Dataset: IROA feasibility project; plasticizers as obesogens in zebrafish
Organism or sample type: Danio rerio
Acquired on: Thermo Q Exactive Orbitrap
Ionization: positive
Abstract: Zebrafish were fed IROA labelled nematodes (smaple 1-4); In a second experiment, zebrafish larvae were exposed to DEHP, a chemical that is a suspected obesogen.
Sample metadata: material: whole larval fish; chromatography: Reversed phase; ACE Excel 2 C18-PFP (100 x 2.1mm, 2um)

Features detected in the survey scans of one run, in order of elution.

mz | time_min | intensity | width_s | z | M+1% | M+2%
258.279 | 13.73 | 2.4e5 | 4 | 1 | 19 | -
240.232 | 13.73 | 9.8e4 | 23 | - | - | -
282.279 | 13.73 | 6.9e4 | 3 | 1 | 22 | -
322.271 | 13.73 | 6.5e4 | 3 | 1 | 20 | -
271.227 | 13.74 | 7.3e4 | 7 | 1 | 18 | -
211.206 | 13.74 | 5.1e4 | 7 | 1 | 17 | -
79.018 | 13.76 | 6.4e4 | 3 | - | - | -
89.507 | 13.76 | 4.0e4 | 5 | - | - | -
297.241 | 13.78 | 8.2e4 | 4 | 1 | 25 | -
117.070 | 13.78 | 4.7e4 | 3 | - | - | -
81.521 | 13.78 | 2.6e5 | 3 | - | - | -
319.223 | 13.78 | 5.7e4 | 3 | 1 | 18 | -
255.231 | 13.79 | 4.9e4 | 3 | - | - | -
79.018 | 13.80 | 6.8e4 | 2 | - | - | -
356.184 | 13.80 | 3.7e4 | 2 | 1 | 31 | -
251.069 | 13.80 | 2.1e5 | 2 | 1 | 18 | -
325.143 | 13.80 | 1.2e5 | 2 | 1 | 23 | -
370.200 | 13.80 | 5.1e4 | 2 | 1 | 22 | -
197.096 | 13.81 | 6.9e4 | 3 | 1 | 16 | -
267.194 | 13.81 | 6.4e4 | 3 | 1 | 19 | -
84.058 | 13.81 | 3.9e4 | 3 | - | - | -
89.506 | 13.81 | 3.8e4 | 2 | - | - | -
88.076 | 13.82 | 1.2e5 | 5 | - | - | -
221.117 | 13.82 | 7.0e4 | 3 | 1 | 12 | -
277.178 | 13.82 | 4.2e4 | 3 | - | - | -
84.058 | 13.83 | 3.6e4 | 1 | - | - | -
258.242 | 13.84 | 3.5e4 | 3 | - | - | -
219.174 | 13.84 | 9.4e4 | 3 | 1 | 18 | -
271.227 | 13.84 | 7.1e4 | 3 | 1 | 17 | -
237.185 | 13.84 | 5.2e4 | 3 | 1 | 16 | -
260.201 | 13.84 | 4.0e4 | 3 | - | - | -
125.060 | 13.84 | 3.6e4 | 3 | - | - | -
89.507 | 13.86 | 3.7e4 | 3 | - | - | -
84.058 | 13.86 | 3.6e4 | 3 | - | - | -
81.521 | 13.88 | 2.4e5 | 4 | - | - | -
79.018 | 13.88 | 6.5e4 | 14 | - | - | -
193.158 | 13.89 | 3.5e4 | 3 | - | - | -
88.076 | 13.90 | 1.2e5 | 3 | - | - | -
81.521 | 13.91 | 2.3e5 | 5 | - | - | -
445.254 | 13.91 | 1.2e5 | 3 | 1 | 28 | -
190.071 | 13.91 | 1.1e5 | 3 | - | - | -
149.044 | 13.91 | 9.7e4 | 3 | - | - | -
414.090 | 13.91 | 7.3e4 | 3 | 1 | 29 | -
405.262 | 13.91 | 7.1e4 | 3 | 1 | 23 | -
427.068 | 13.91 | 7.0e4 | 3 | 1 | 32 | 26
297.081 | 13.91 | 2.1e5 | 3 | 1 | 26 | 15
223.063 | 13.91 | 1.6e5 | 3 | - | - | -
167.055 | 13.91 | 1.3e5 | 3 | - | - | -
420.154 | 13.91 | 9.3e4 | 3 | 1 | 29 | 19
406.138 | 13.91 | 9.0e4 | 3 | 1 | 32 | 20
84.058 | 13.91 | 3.5e4 | 2 | - | - | -
266.149 | 13.92 | 3.9e4 | 2 | - | - | -
281.247 | 13.93 | 5.6e4 | 3 | 1 | 19 | -
221.153 | 13.93 | 5.1e4 | 3 | 1 | 20 | -
243.135 | 13.93 | 4.5e4 | 3 | - | - | -
321.239 | 13.93 | 4.4e4 | 3 | 1 | 20 | -
299.256 | 13.93 | 4.3e4 | 3 | 1 | 28 | -
271.227 | 13.93 | 6.3e4 | 3 | 1 | 14 | -
84.058 | 13.93 | 3.6e4 | 2 | - | - | -
377.265 | 13.96 | 4.5e4 | 4 | 1 | 24 | -
255.231 | 13.96 | 6.1e4 | 3 | 1 | 17 | -
355.283 | 13.97 | 3.5e4 | 5 | - | - | -
237.184 | 13.97 | 4.8e4 | 3 | 1 | 21 | -
305.267 | 13.98 | 5.5e4 | 7 | 1 | 20 | -
327.250 | 13.98 | 5.4e4 | 3 | - | - | -
322.294 | 13.98 | 6.0e4 | 4 | 1 | 24 | -
272.257 | 13.99 | 3.7e4 | 3 | - | - | -
84.058 | 13.99 | 3.6e4 | 3 | - | - | -
325.143 | 14.01 | 1.5e5 | 2 | 1 | 23 | -
271.227 | 14.04 | 5.6e4 | 3 | 1 | 20 | -
81.521 | 14.04 | 1.9e5 | 1 | - | - | -
88.076 | 14.06 | 1.3e5 | 13 | - | - | -
410.347 | 14.07 | 7.6e4 | 3 | 1 | 26 | -
209.154 | 14.07 | 1.8e5 | 3 | 1 | 12 | -
153.091 | 14.07 | 1.3e5 | 3 | 1 | 10 | -
79.018 | 14.08 | 5.0e4 | 21 | - | - | -
327.076 | 14.08 | 1.1e5 | 2 | 1 | 20 | -
84.058 | 14.08 | 3.8e4 | 7 | - | - | -
702.216 | 14.09 | 7.2e4 | 17 | 1 | 68 | 52
707.165 | 14.09 | 4.5e4 | 18 | 1 | 67 | 48
81.521 | 14.10 | 1.6e5 | 1 | - | - | -
366.319 | 14.15 | 2.2e5 | 3 | 1 | 20 | -
283.224 | 14.15 | 1.4e5 | 3 | 1 | 18 | -
88.076 | 14.15 | 1.2e5 | 3 | - | - | -
261.241 | 14.15 | 1.1e5 | 3 | 1 | 20 | -
349.294 | 14.15 | 9.9e4 | 3 | 1 | 20 | -
295.226 | 14.15 | 4.0e4 | 4 | - | - | -
371.277 | 14.15 | 7.2e4 | 3 | 1 | 21 | -
363.220 | 14.16 | 2.5e5 | 3 | 1 | 20 | -
271.227 | 14.16 | 4.4e4 | 3 | 1 | 21 | -
385.201 | 14.16 | 4.0e4 | 2 | 1 | 19 | -
199.169 | 14.17 | 1.0e5 | 3 | 1 | 12 | -
300.290 | 14.17 | 4.6e4 | 4 | 1 | 23 | -
316.321 | 14.19 | 7.0e4 | 4 | 1 | 23 | -
255.231 | 14.20 | 8.6e4 | 3 | 1 | 20 | -
335.233 | 14.20 | 8.5e4 | 3 | 1 | 19 | -
161.096 | 14.20 | 2.7e5 | 3 | 1 | 11 | -
315.135 | 14.20 | 1.8e5 | 3 | 1 | 17 | 7
306.205 | 14.20 | 9.6e4 | 3 | 1 | 19 | -
337.211 | 14.20 | 8.2e4 | 3 | 1 | 21 | -
336.215 | 14.20 | 6.5e4 | 3 | - | - | -
320.220 | 14.20 | 5.5e4 | 3 | 1 | 23 | -
175.112 | 14.20 | 4.4e4 | 2 | - | - | -
181.086 | 14.20 | 3.6e4 | 3 | - | - | -
163.075 | 14.21 | 3.8e4 | 3 | - | - | -
81.521 | 14.21 | 1.6e5 | 2 | - | - | -
91.027 | 14.21 | 3.8e4 | 8 | - | - | -
322.294 | 14.22 | 2.5e5 | 3 | 1 | 23 | -
327.250 | 14.22 | 1.6e5 | 3 | 1 | 19 | -
84.058 | 14.22 | 4.6e4 | 7 | - | - | -
305.267 | 14.22 | 1.7e5 | 3 | 1 | 20 | -
88.076 | 14.24 | 1.2e5 | 7 | - | - | -
213.185 | 14.24 | 6.8e4 | 4 | 1 | 13 | -
365.264 | 14.24 | 4.3e4 | 4 | 1 | 23 | -
81.521 | 14.24 | 1.4e5 | 3 | - | - | -
546.400 | 14.25 | 4.7e4 | 4 | 1 | 31 | -
84.058 | 14.27 | 3.8e4 | 4 | - | - | -
283.262 | 14.27 | 1.1e5 | 3 | 1 | 18 | -
163.075 | 14.28 | 9.6e4 | 3 | 1 | 13 | -
81.521 | 14.29 | 1.4e5 | 2 | - | - | -
365.135 | 14.29 | 8.2e4 | 3 | 1 | 24 | -
343.153 | 14.29 | 4.0e4 | 3 | 1 | 27 | -
233.190 | 14.29 | 1.0e5 | 3 | 1 | 19 | -
218.153 | 14.29 | 8.6e4 | 3 | - | - | -
251.200 | 14.29 | 4.9e4 | 3 | 1 | 21 | -
88.076 | 14.30 | 1.3e5 | 15 | - | - | -
281.247 | 14.30 | 4.2e4 | 3 | 1 | 19 | -
283.224 | 14.32 | 2.5e5 | 3 | 1 | 15 | -
261.241 | 14.32 | 2.5e5 | 3 | 1 | 16 | -
278.269 | 14.32 | 1.1e5 | 3 | 1 | 18 | -
502.371 | 14.32 | 6.0e4 | 5 | - | - | -
81.520 | 14.32 | 1.3e5 | 2 | - | - | -
295.227 | 14.32 | 3.9e4 | 4 | - | - | -
84.058 | 14.34 | 4.1e4 | 3 | - | - | -
269.246 | 14.35 | 2.4e5 | 3 | 1 | 20 | -
291.229 | 14.35 | 1.2e5 | 3 | 1 | 15 | -
286.272 | 14.35 | 5.3e4 | 3 | 1 | 21 | -
283.262 | 14.36 | 7.7e4 | 3 | 1 | 18 | -
225.221 | 14.36 | 4.3e4 | 20 | - | - | -
195.174 | 14.37 | 5.6e4 | 4 | 1 | 16 | -
251.164 | 14.37 | 3.8e4 | 3 | - | - | -
81.521 | 14.37 | 1.1e5 | 2 | - | - | -
458.346 | 14.38 | 9.6e4 | 4 | 1 | 30 | -
84.058 | 14.39 | 3.8e4 | 4 | - | - | -
85.076 | 14.41 | 5.7e4 | 1 | - | - | -
81.521 | 14.41 | 1.1e5 | 2 | - | - | -
419.278 | 14.44 | 6.1e4 | 4 | 1 | 23 | -
415.323 | 14.44 | 3.6e4 | 4 | - | - | -
81.521 | 14.44 | 1.1e5 | 5 | - | - | -
84.058 | 14.44 | 4.7e4 | 3 | - | - | -
299.200 | 14.45 | 4.1e4 | 3 | 1 | 25 | -
414.322 | 14.45 | 1.2e5 | 5 | - | - | -
300.290 | 14.45 | 5.6e4 | 4 | 1 | 24 | -
241.215 | 14.46 | 4.5e4 | 29 | - | - | -
484.254 | 14.46 | 4.2e4 | 2 | 1 | 30 | -
350.303 | 14.46 | 7.5e4 | 3 | 1 | 25 | -
265.252 | 14.46 | 4.5e4 | 3 | 1 | 28 | -
283.262 | 14.47 | 2.6e5 | 3 | 1 | 19 | -
310.309 | 14.47 | 8.2e4 | 3 | 1 | 24 | -
328.319 | 14.47 | 6.8e4 | 3 | 1 | 19 | -
316.321 | 14.47 | 5.6e4 | 4 | 1 | 28 | -
221.153 | 14.47 | 6.2e4 | 3 | - | - | -
614.483 | 14.49 | 6.5e4 | 6 | 1 | 34 | -
375.250 | 14.51 | 8.0e4 | 4 | 1 | 25 | -
227.128 | 14.51 | 5.1e4 | 4 | - | - | -
84.058 | 14.51 | 4.5e4 | 5 | - | - | -
512.413 | 14.51 | 4.4e4 | 3 | 1 | 35 | -
370.295 | 14.52 | 1.3e5 | 4 | 1 | 25 | -
85.076 | 14.52 | 5.3e4 | 1 | - | - | -
203.107 | 14.54 | 2.0e5 | 3 | 1 | 16 | -
81.521 | 14.54 | 1.1e5 | 1 | - | - | -
161.096 | 14.54 | 5.9e4 | 3 | - | - | -
273.184 | 14.55 | 7.7e4 | 3 | 1 | 17 | -
570.456 | 14.56 | 1.0e5 | 9 | 1 | 38 | 9
85.076 | 14.56 | 7.9e4 | 1 | - | - | -
366.139 | 14.56 | 8.4e4 | 7 | - | - | -
84.058 | 14.57 | 4.3e4 | 2 | - | - | -
328.320 | 14.57 | 4.4e4 | 3 | 1 | 28 | -
310.309 | 14.57 | 8.0e4 | 3 | 1 | 21 | -
350.303 | 14.57 | 6.4e4 | 3 | 1 | 19 | 13
221.153 | 14.58 | 1.0e5 | 3 | 1 | 13 | -
283.262 | 14.59 | 2.2e5 | 3 | 1 | 24 | -
88.076 | 14.59 | 1.3e5 | 17 | - | - | -
468.388 | 14.59 | 7.4e4 | 3 | 1 | 25 | -
81.520 | 14.59 | 9.3e4 | 2 | - | - | -
265.252 | 14.59 | 4.4e4 | 2 | - | - | -
84.058 | 14.59 | 3.9e4 | 2 | - | - | -
360.180 | 14.61 | 1.6e5 | 7 | 1 | 25 | -
297.241 | 14.62 | 8.4e4 | 4 | 1 | 21 | -
331.223 | 14.62 | 4.9e4 | 4 | 1 | 19 | -
84.058 | 14.62 | 4.5e4 | 1 | - | - | -
81.521 | 14.63 | 9.1e4 | 3 | - | - | -
526.430 | 14.64 | 1.8e5 | 6 | 1 | 30 | 6
403.246 | 14.65 | 1.1e5 | 8 | 1 | 30 | -
273.206 | 14.65 | 1.0e5 | 2 | 1 | 16 | -
295.188 | 14.65 | 5.0e4 | 3 | - | - | -
443.238 | 14.66 | 8.4e4 | 7 | 1 | 29 | -
84.058 | 14.66 | 4.2e4 | 3 | - | - | -
424.364 | 14.67 | 1.1e5 | 3 | 1 | 25 | -
299.257 | 14.70 | 9.1e4 | 8 | - | - | -
